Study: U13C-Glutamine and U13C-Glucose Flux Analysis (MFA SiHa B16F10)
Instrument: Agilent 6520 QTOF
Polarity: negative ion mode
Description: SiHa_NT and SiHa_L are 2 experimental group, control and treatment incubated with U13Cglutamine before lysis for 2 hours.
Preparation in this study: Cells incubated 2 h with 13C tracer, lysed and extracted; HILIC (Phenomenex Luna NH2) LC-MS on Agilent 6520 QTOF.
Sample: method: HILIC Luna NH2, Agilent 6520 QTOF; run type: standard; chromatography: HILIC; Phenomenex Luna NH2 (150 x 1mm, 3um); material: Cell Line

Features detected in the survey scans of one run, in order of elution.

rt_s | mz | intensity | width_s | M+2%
1311 | 176.926 | 1.9e3 | 9 | -
1311 | 157.123 | 1.1e3 | 55 | -
1311 | 226.944 | 1.1e3 | 21 | -
1311 | 198.998 | 1.0e3 | 25 | -
1311 | 400.867 | 9.3e2 | 10 | -
1311 | 141.016 | 7.6e2 | 18 | -
1312 | 229.010 | 1.1e3 | 9 | -
1312 | 538.806 | 8.6e2 | 67 | -
1313 | 186.974 | 2.0e3 | 52 | -
1313 | 450.291 | 8.8e2 | 25 | -
1314 | 259.017 | 1.3e3 | 23 | -
1314 | 434.970 | 1.2e3 | 103 | -
1314 | 459.830 | 8.9e2 | 6 | -
1315 | 208.068 | 1.3e3 | 33 | -
1315 | 473.289 | 1.1e3 | 62 | -
1315 | 289.040 | 9.8e2 | 13 | -
1315 | 177.893 | 8.6e2 | 7 | -
1315 | 217.100 | 7.8e2 | 32 | -
1316 | 254.907 | 1.5e3 | 39 | -
1316 | 561.818 | 9.5e2 | 10 | -
1316 | 674.790 | 9.4e2 | 33 | -
1316 | 270.885 | 9.3e2 | 59 | -
1316 | 276.926 | 8.7e2 | 8 | -
1316 | 362.902 | 8.1e2 | 9 | -
1317 | 734.768 | 1.6e3 | 78 | -
1317 | 311.457 | 1.1e3 | 6 | -
1317 | 459.308 | 1.1e3 | 52 | -
1317 | 708.776 | 9.5e2 | 84 | -
1317 | 152.930 | 9.5e2 | 108 | -
1318 | 198.952 | 9.8e2 | 23 | -
1318 | 193.056 | 9.4e2 | 15 | -
1318 | 997.013 | 8.3e2 | 97 | -
1319 | 699.796 | 1.5e3 | 50 | -
1319 | 288.909 | 8.1e2 | 7 | -
1320 | 311.902 | 2.1e3 | 138 | -
1320 | 253.019 | 1.2e3 | 41 | -
1320 | 461.289 | 9.7e2 | 34 | -
1321 | 537.806 | 1.7e3 | 185 | -
1321 | 491.802 | 8.7e2 | 21 | -
1322 | 208.933 | 1.3e3 | 21 | -
